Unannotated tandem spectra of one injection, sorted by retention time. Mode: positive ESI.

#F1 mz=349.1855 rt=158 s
(70.0637,9%)
(84.0792,14%)
(86.0963,10%)
(112.0379,5%)
(116.0680,5%)
(122.0598,6%)
(129.1017,5%)
(136.0762,13%)
(201.0695,5%)
(207.1168,7%)
(213.1007,6%)
(240.0407,5%)
(254.0837,6%)
(265.9640,6%)
(266.0904,6%)
(266.9938,7%)
(297.0979,7%)
(349.1838,100%)

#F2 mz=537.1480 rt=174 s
(187.0054,10%)
(205.0167,77%)
(206.0195,7%)
(223.0269,100%)
(224.0298,9%)
(241.0379,88%)
(242.0410,9%)
(259.0489,14%)
(371.0784,35%)
(372.0819,8%)
(389.0913,20%)
(390.0928,5%)

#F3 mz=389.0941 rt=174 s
(86.0927,7%)
(107.0493,18%)
(113.0413,6%)
(121.0632,23%)
(122.0683,11%)
(152.9619,6%)
(156.0754,6%)
(157.1289,6%)
(174.0851,9%)
(185.1046,9%)
(187.0046,16%)
(202.9779,9%)
(205.0158,25%)
(212.9837,6%)
(220.9888,100%)
(221.9912,13%)
(222.9967,10%)
(223.0304,24%)
(224.0267,6%)
(224.9856,7%)
(230.9846,20%)
(234.9689,41%)
(239.0002,73%)
(240.0061,10%)
(241.0383,33%)
(242.0414,6%)
(259.0495,6%)
(351.0252,13%)

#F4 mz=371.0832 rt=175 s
(187.0058,53%)
(188.0091,4%)
(205.0164,79%)
(206.0198,10%)
(223.0270,100%)
(224.0307,12%)
(225.0271,3%)
(241.0374,63%)
(242.0399,8%)
(259.0480,7%)

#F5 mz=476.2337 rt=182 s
(145.0283,3%)
(177.0525,10%)
(221.0801,100%)
(222.0841,14%)

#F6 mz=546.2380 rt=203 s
(103.0377,19%)
(225.0744,8%)
(333.0970,13%)
(351.0845,5%)
(383.1136,7%)
(411.1097,6%)
(413.1277,3%)
(427.1358,9%)
(487.1591,100%)
(488.1623,28%)
(489.1642,8%)
(546.2318,8%)

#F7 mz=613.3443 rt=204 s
(89.0610,1%)
(120.0784,1%)
(189.0716,1%)
(262.1185,1%)
(274.0863,1%)
(370.1391,1%)
(371.8221,1%)
(476.9898,1%)
(488.1574,1%)
(513.0748,1%)
(527.6758,1%)
(613.3410,100%)

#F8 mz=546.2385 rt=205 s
(103.0373,20%)
(123.0707,3%)
(206.1028,3%)
(225.0759,25%)
(229.1545,4%)
(315.1008,3%)
(333.0956,36%)
(334.0991,11%)
(351.0871,8%)
(355.1209,6%)
(383.1110,4%)
(411.1047,24%)
(412.1095,8%)
(413.1147,3%)
(427.1373,6%)
(429.1235,5%)
(472.1409,3%)
(487.1576,100%)
(488.1607,21%)
(546.2355,15%)

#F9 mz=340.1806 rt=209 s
(102.0557,55%)
(122.0605,44%)
(136.0744,100%)
(137.0738,65%)
(182.0811,80%)
(253.0493,44%)
(274.1006,60%)

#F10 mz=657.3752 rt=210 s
(168.0962,3%)
(229.1129,3%)
(229.1532,14%)
(243.1343,3%)
(253.1227,3%)
(293.1490,3%)
(302.1078,3%)
(316.1455,4%)
(355.1305,3%)
(461.1383,3%)
(539.3264,3%)
(611.1663,3%)
(639.1879,3%)
(654.2407,3%)
(654.3216,4%)
(657.3669,100%)

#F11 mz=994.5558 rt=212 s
(369.1707,5%)
(644.0120,29%)
(645.0151,6%)
(671.3251,8%)
(734.4144,4%)
(768.3798,100%)
(769.3801,32%)
(770.3825,12%)
(994.5455,53%)

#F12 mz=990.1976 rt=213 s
(369.1661,19%)
(370.1780,6%)
(622.0344,8%)
(644.0096,78%)
(768.3771,100%)
(769.3815,31%)
(986.9778,5%)

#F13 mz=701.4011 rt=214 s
(116.0573,3%)
(168.0993,4%)
(185.1310,5%)
(188.0745,3%)
(230.1573,3%)
(288.1526,4%)
(336.1151,3%)
(383.1132,3%)
(429.1749,4%)
(622.0356,6%)
(644.0103,12%)
(701.3920,100%)

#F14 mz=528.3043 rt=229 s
(86.0992,6%)
(128.0675,12%)
(156.1002,12%)
(161.1343,23%)
(180.1029,5%)
(183.1500,9%)
(194.0809,7%)
(215.1784,5%)
(255.2096,9%)
(277.0755,6%)
(324.1492,5%)
(342.2396,6%)
(351.1649,7%)
(353.1711,32%)
(354.1812,8%)
(383.2968,6%)
(410.3053,6%)
(412.3189,100%)
(413.3231,24%)
(414.3271,7%)
(430.3355,33%)
(431.3335,11%)
(467.1340,5%)
(510.2890,99%)
(511.2872,38%)
(512.2941,9%)
(525.2656,5%)
(528.2986,25%)

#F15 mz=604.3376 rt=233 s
(213.0882,9%)
(215.1361,6%)
(221.9457,5%)
(229.1552,15%)
(233.1680,7%)
(282.1189,5%)
(327.2058,6%)
(330.1371,6%)
(341.1393,5%)
(343.1697,5%)
(348.2125,7%)
(358.1512,23%)
(359.1590,100%)
(360.1674,9%)
(361.1439,6%)
(464.2196,19%)
(465.2278,8%)
(482.2299,26%)
(587.2484,6%)
(589.3214,6%)

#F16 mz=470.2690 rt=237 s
(83.0834,5%)
(126.0906,9%)
(166.0865,8%)
(178.0883,3%)
(180.0998,7%)
(272.1527,4%)
(285.1602,5%)
(286.1577,3%)
(329.1512,3%)
(344.1660,4%)
(345.1803,100%)
(346.1829,25%)
(347.1898,3%)
(470.2630,30%)

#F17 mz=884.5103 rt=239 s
(219.1333,6%)
(443.6268,6%)
(459.6456,5%)
(881.3766,5%)
(884.5047,100%)

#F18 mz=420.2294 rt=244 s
(83.0841,7%)
(107.0471,6%)
(130.0625,12%)
(235.1211,11%)
(263.1013,6%)
(295.1441,100%)
(296.1486,34%)
(303.1180,7%)
(335.0923,8%)

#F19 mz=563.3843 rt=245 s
(102.0566,6%)
(120.0785,10%)
(123.0832,5%)
(274.0703,6%)
(352.2671,5%)
(436.2066,6%)
(484.0884,5%)
(503.1676,9%)
(560.2555,5%)
(561.2550,6%)
(561.3882,6%)
(563.3820,100%)

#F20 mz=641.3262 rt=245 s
(70.0637,8%)
(181.1093,7%)
(183.1433,6%)
(205.1005,6%)
(229.1583,20%)
(230.1572,6%)
(301.1540,12%)
(329.1522,6%)
(330.1313,6%)
(335.1327,6%)
(345.1435,61%)
(346.1504,56%)
(347.1636,44%)
(348.1633,16%)
(412.1662,5%)
(412.2185,6%)
(414.1692,5%)
(418.2091,5%)
(429.1416,6%)
(467.2258,7%)
(471.2327,19%)
(472.2433,100%)
(473.2487,38%)
(482.2227,6%)
(515.2175,5%)
(516.2406,6%)
(599.2879,12%)
(641.3217,20%)

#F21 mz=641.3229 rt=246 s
(86.0964,4%)
(186.0850,4%)
(229.1564,17%)
(230.1538,5%)
(303.1637,4%)
(313.1557,6%)
(329.1505,6%)
(345.1425,100%)
(346.1502,44%)
(347.1555,11%)
(355.1666,10%)
(377.1763,4%)
(395.1595,10%)
(412.2211,4%)
(435.2055,4%)
(466.2339,6%)
(470.2289,4%)
(471.2396,21%)
(472.2428,74%)
(473.2441,25%)
(502.2265,6%)
(514.2211,7%)
(515.2258,6%)
(516.2371,7%)
(517.3132,6%)
(602.0228,5%)
(639.3049,11%)
(641.3176,29%)

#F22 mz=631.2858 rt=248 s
(325.1475,6%)
(335.1189,7%)
(347.1403,7%)
(387.1302,12%)
(389.1359,7%)
(399.1217,9%)
(400.1292,10%)
(401.1367,14%)
(462.2224,7%)
(468.4327,6%)
(480.2123,7%)
(495.9966,6%)
(505.1870,9%)
(506.1961,100%)
(507.2005,19%)
(508.2160,14%)
(510.2177,7%)
(512.2130,21%)
(524.2073,28%)
(525.2087,7%)
(575.2866,6%)
(591.3148,10%)
(593.3393,9%)
(614.2869,7%)
(622.0336,6%)
(628.2299,6%)
(629.2697,29%)
(631.2784,56%)

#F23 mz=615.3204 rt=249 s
(148.0712,6%)
(190.0840,5%)
(202.0827,17%)
(279.1470,5%)
(281.1598,5%)
(313.1521,16%)
(315.1675,7%)
(321.1599,7%)
(322.1633,5%)
(325.1512,21%)
(326.1535,5%)
(327.1646,8%)
(328.1722,4%)
(343.1650,6%)
(344.1722,6%)
(365.1469,100%)
(366.1472,30%)
(367.1562,14%)
(374.2222,5%)
(446.2494,4%)
(490.2309,46%)
(491.2395,39%)
(492.2464,28%)
(493.2481,8%)
(571.3201,4%)
(591.3201,5%)
(613.3004,56%)
(615.3160,60%)

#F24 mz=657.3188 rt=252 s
(86.0953,14%)
(180.1019,7%)
(332.1464,6%)
(345.1434,100%)
(346.1105,6%)
(346.1472,54%)
(347.1581,14%)
(348.1583,6%)
(357.1466,10%)
(412.2165,5%)
(439.1796,5%)
(440.1658,5%)
(470.2325,19%)
(471.2314,9%)
(472.2416,25%)
(473.2564,7%)
(474.1124,7%)
(498.2101,6%)
(498.2680,7%)
(514.2231,8%)
(531.2101,5%)
(535.2068,7%)
(538.3915,6%)
(548.8297,5%)
(654.1830,7%)
(655.2142,5%)
(655.2824,5%)
(657.3145,8%)

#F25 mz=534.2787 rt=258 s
(393.2105,14%)
(394.2131,4%)
(411.2197,54%)
(412.2265,11%)
(429.2319,71%)
(430.2377,22%)
(431.2368,3%)
(447.2405,100%)
(448.2456,22%)
(449.2466,9%)
(465.2534,87%)
(466.2563,25%)
(467.2548,4%)
(483.2624,72%)
(484.2667,17%)
(485.2687,5%)
(493.2490,7%)
(501.2760,5%)
(511.2551,25%)
(512.2586,4%)

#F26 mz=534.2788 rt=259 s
(337.2537,4%)
(375.1860,3%)
(389.1008,4%)
(393.2063,9%)
(394.2147,4%)
(411.2208,43%)
(412.2277,18%)
(429.2330,85%)
(430.2328,27%)
(431.2389,8%)
(447.2426,100%)
(448.2460,34%)
(449.2503,5%)
(465.2517,72%)
(466.2541,24%)
(467.2436,4%)
(483.2642,67%)
(483.3633,8%)
(484.2683,18%)
(485.2735,6%)
(493.2476,8%)
(501.2750,6%)
(511.2619,8%)

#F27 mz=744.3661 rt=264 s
(166.0863,4%)
(273.1578,5%)
(275.1746,12%)
(327.1114,5%)
(408.1964,6%)
(427.1776,4%)
(434.6504,5%)
(452.1826,12%)
(453.1869,4%)
(454.1684,6%)
(454.2011,12%)
(455.2015,4%)
(465.2432,4%)
(494.1918,20%)
(495.1973,12%)
(546.2339,4%)
(547.2525,10%)
(548.2509,4%)
(569.2140,4%)
(577.2303,4%)
(609.1652,5%)
(617.2637,6%)
(620.2811,6%)
(621.9859,4%)
(724.3259,4%)
(726.3376,4%)
(742.3475,45%)
(744.3614,100%)

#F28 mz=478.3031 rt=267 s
(164.9187,3%)
(169.0967,3%)
(299.1380,6%)
(358.1507,8%)
(359.1516,5%)
(380.3306,100%)
(381.3313,25%)
(382.3402,4%)
(398.3394,43%)
(399.3548,9%)
(400.3477,4%)
(478.3021,18%)

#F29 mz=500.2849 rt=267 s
(84.0788,4%)
(166.0876,5%)
(273.1176,4%)
(337.2461,3%)
(380.3324,85%)
(381.3348,35%)
(382.3384,4%)
(445.2181,5%)
(451.2489,9%)
(452.2484,6%)
(462.1905,5%)
(462.2632,7%)
(500.2814,100%)

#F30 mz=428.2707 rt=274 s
(147.1150,6%)
(161.1323,5%)
(213.1620,4%)
(241.1955,3%)
(319.2404,5%)
(337.2527,10%)
(338.2544,3%)
(355.2627,100%)
(356.2663,31%)
(373.2746,9%)
(374.2751,3%)
(393.2069,3%)
(411.2194,13%)
(412.2215,3%)

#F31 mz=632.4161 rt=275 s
(337.2508,5%)
(355.2629,100%)
(356.2653,29%)
(357.2705,4%)
(373.2732,50%)
(374.2762,12%)
(391.2840,5%)
(419.2619,4%)
(427.2638,5%)
(428.2679,5%)
(428.7667,3%)
(447.2437,5%)
(465.2542,5%)
(623.4014,3%)

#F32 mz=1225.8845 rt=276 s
(355.2636,31%)
(356.2635,7%)
(373.2731,100%)
(374.2774,28%)
(375.2781,5%)
(391.2841,40%)
(392.2877,9%)
(781.5732,4%)
(782.5630,3%)
(799.5739,22%)
(800.5747,13%)
(801.5788,4%)
(817.5828,98%)
(818.5872,51%)
(819.5884,13%)

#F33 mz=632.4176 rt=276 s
(337.2514,4%)
(355.2629,100%)
(356.2658,39%)
(357.2669,7%)
(373.2721,45%)
(374.2759,11%)
(391.2873,6%)
(410.2611,4%)
(419.2603,7%)
(427.2598,3%)
(428.2690,4%)
(429.2393,3%)
(447.2433,4%)
(465.2550,4%)
(614.4000,4%)
(623.4051,3%)

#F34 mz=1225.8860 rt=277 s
(355.2603,28%)
(356.2787,6%)
(373.2735,78%)
(374.2774,28%)
(391.2852,39%)
(392.2864,18%)
(431.2748,16%)
(781.5618,5%)
(799.5710,18%)
(800.5800,9%)
(801.5579,7%)
(817.3883,5%)
(817.5857,100%)
(818.5824,44%)
(819.6138,13%)
(820.5933,7%)

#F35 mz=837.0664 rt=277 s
(355.2641,5%)
(429.2612,61%)
(430.2650,19%)
(431.2764,100%)
(432.2788,23%)
(433.2842,3%)
(447.2694,10%)
(449.2894,15%)
(450.2902,5%)

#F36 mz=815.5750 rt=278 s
(335.2371,5%)
(351.2254,4%)
(353.2472,31%)
(354.2516,7%)
(355.2631,22%)
(356.2658,6%)
(369.2423,9%)
(371.2570,83%)
(372.2617,24%)
(373.2736,19%)
(387.2559,13%)
(388.2569,7%)
(389.2682,100%)
(390.2697,26%)
(391.2763,5%)
(405.2647,9%)
(407.2790,53%)
(408.2822,17%)

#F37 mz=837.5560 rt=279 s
(427.2447,45%)
(428.2481,15%)
(429.2603,100%)
(430.2618,24%)
(431.2740,29%)
(432.2774,6%)
(447.2715,42%)
(448.2754,7%)
(449.2881,3%)

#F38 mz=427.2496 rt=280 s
(85.0254,4%)
(95.0480,6%)
(107.0868,4%)
(119.0863,5%)
(123.0800,6%)
(136.0776,5%)
(149.1035,4%)
(197.1311,4%)
(231.1030,3%)
(245.1542,5%)
(273.2203,9%)
(274.2242,4%)
(295.2062,4%)
(335.2383,5%)
(351.2351,5%)
(353.2503,5%)
(354.2484,4%)
(355.2625,4%)
(371.2692,4%)
(410.2173,4%)
(425.1985,6%)
(427.2463,100%)

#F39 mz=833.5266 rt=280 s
(357.2803,4%)
(427.2454,100%)
(428.2479,25%)
(429.2570,23%)
(430.2567,5%)
(431.2746,4%)
(447.2716,12%)

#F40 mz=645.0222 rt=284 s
(126.0932,46%)
(177.1094,71%)
(254.1418,46%)
(349.1348,48%)
(522.2625,100%)
(573.1714,57%)
(601.2440,53%)
(643.1021,53%)
(643.2442,78%)

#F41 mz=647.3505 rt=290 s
(133.0842,4%)
(234.1128,18%)
(273.1579,4%)
(325.1593,5%)
(327.1720,4%)
(339.1704,7%)
(355.1654,5%)
(355.2616,4%)
(381.1785,14%)
(382.1895,8%)
(397.1772,32%)
(398.1776,17%)
(399.1928,38%)
(400.1934,14%)
(410.0916,4%)
(438.2695,4%)
(462.2314,4%)
(478.2637,5%)
(480.2672,5%)
(512.2025,4%)
(522.2595,100%)
(523.2608,37%)
(524.2747,67%)
(525.2778,22%)
(526.2839,11%)
(607.1931,5%)
(629.3069,5%)
(644.0005,6%)

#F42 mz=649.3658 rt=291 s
(180.0986,5%)
(192.1023,7%)
(234.1148,22%)
(235.1154,7%)
(327.1719,5%)
(337.1863,6%)
(343.1652,7%)
(356.1703,7%)
(357.1841,8%)
(360.2039,5%)
(381.1810,27%)
(397.1769,31%)
(398.1760,18%)
(399.1932,47%)
(400.1960,23%)
(401.2015,7%)
(452.2551,8%)
(464.2534,13%)
(465.2566,6%)
(470.2610,5%)
(482.2587,6%)
(506.2668,5%)
(522.2598,72%)
(523.2610,31%)
(524.2775,100%)
(525.2830,33%)
(526.2845,15%)
(647.3391,14%)

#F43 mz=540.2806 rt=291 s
(70.0654,5%)
(103.0397,9%)
(162.1125,100%)
(163.1137,12%)
(459.9653,5%)
(481.2013,9%)
(482.2049,6%)
(483.2714,5%)
(484.2609,5%)
(502.2292,5%)
(520.2366,6%)
(538.2446,16%)

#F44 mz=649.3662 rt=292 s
(144.0757,5%)
(166.0845,9%)
(188.1040,4%)
(192.1019,16%)
(234.1116,100%)
(235.1140,18%)
(236.1284,95%)
(237.1308,14%)
(339.1807,5%)
(344.1655,6%)
(359.1975,54%)
(360.1978,10%)
(361.2112,17%)
(362.2074,5%)
(381.1849,7%)
(399.1887,25%)
(400.1990,8%)
(452.2640,5%)
(464.2371,6%)
(507.2713,4%)
(508.2678,5%)
(522.2542,15%)
(523.2593,15%)
(524.2749,57%)
(525.2742,18%)
(526.2825,10%)
(593.3265,5%)
(647.3440,9%)

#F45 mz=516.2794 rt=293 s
(103.0368,5%)
(107.0859,7%)
(142.9363,5%)
(162.1113,100%)
(163.1126,8%)
(196.0749,4%)
(219.0987,5%)
(227.1469,4%)
(278.1706,4%)
(297.1807,5%)
(307.2385,5%)
(313.1576,16%)
(353.2435,6%)
(355.1640,10%)
(415.2233,7%)
(417.2177,8%)
(419.2445,4%)
(433.2253,6%)
(435.2248,8%)
(443.2114,11%)
(445.2284,10%)
(451.2397,5%)
(452.2438,7%)
(454.2249,12%)
(454.7306,8%)
(458.2027,4%)
(481.1890,5%)
(481.2549,6%)

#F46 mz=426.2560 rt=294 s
(211.1490,3%)
(235.1481,4%)
(245.1522,6%)
(253.1580,5%)
(271.1672,9%)
(285.1813,4%)
(307.2387,3%)
(317.2262,9%)
(335.2375,37%)
(336.2411,10%)
(353.2477,100%)
(354.2509,20%)
(355.2539,4%)
(371.2571,48%)
(372.2605,12%)
(389.2662,8%)
(390.2274,4%)
(399.2349,6%)
(399.7381,5%)
(407.2336,3%)
(408.2408,10%)
(408.7441,7%)
(409.2079,6%)
(410.2055,4%)
(417.2458,12%)
(417.7477,6%)
(426.2513,8%)

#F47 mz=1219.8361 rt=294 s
(335.2377,3%)
(353.2479,22%)
(354.2499,5%)
(371.2580,12%)
(372.2617,3%)
(389.2686,62%)
(390.2712,16%)
(407.2793,28%)
(408.2818,8%)
(795.5415,9%)
(796.5447,5%)
(811.5374,6%)
(812.5387,3%)
(813.5515,100%)
(814.5560,51%)
(815.5560,16%)

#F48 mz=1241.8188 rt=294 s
(427.2448,11%)
(428.2490,3%)
(429.2612,36%)
(430.2647,10%)
(447.2720,6%)
(629.3909,3%)
(833.5198,13%)
(834.5228,7%)
(835.5333,100%)
(836.5363,52%)
(837.5427,15%)

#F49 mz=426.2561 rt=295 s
(193.1206,4%)
(243.1351,5%)
(245.1516,8%)
(249.1851,4%)
(253.1589,4%)
(271.1682,8%)
(285.1845,7%)
(307.2443,5%)
(311.1979,5%)
(317.2273,13%)
(335.2388,40%)
(336.2406,13%)
(353.2476,100%)
(354.2500,27%)
(355.2556,5%)
(369.2406,5%)
(371.2584,34%)
(372.2632,12%)
(389.2660,8%)
(390.2280,5%)
(399.2371,17%)
(399.7341,6%)
(408.2416,12%)
(408.7445,12%)
(409.2046,11%)
(416.2383,5%)
(417.2473,10%)
(417.7429,4%)

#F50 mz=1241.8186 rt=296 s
(427.2472,13%)
(429.2608,50%)
(430.2621,12%)
(447.2727,8%)
(629.8905,3%)
(833.5202,16%)
(834.5178,12%)
(835.5347,100%)
(836.5391,58%)
(837.5394,19%)
(838.5356,3%)

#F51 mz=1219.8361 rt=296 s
(353.2457,17%)
(354.2549,5%)
(371.2574,10%)
(389.2689,41%)
(390.2697,7%)
(405.2619,5%)
(407.2781,94%)
(408.2839,17%)
(409.2812,3%)
(795.5379,8%)
(796.5453,5%)
(811.5443,6%)
(812.5468,3%)
(813.5479,100%)
(814.5568,52%)
(815.5647,12%)
(816.5568,6%)

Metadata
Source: Homo sapiens
Instrument: maXis
Preparation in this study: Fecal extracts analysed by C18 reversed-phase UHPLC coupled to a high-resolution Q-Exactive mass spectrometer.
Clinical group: Crohn's disease
Material: feces
Data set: IBD Severity Part 2 Human Samples
Accession: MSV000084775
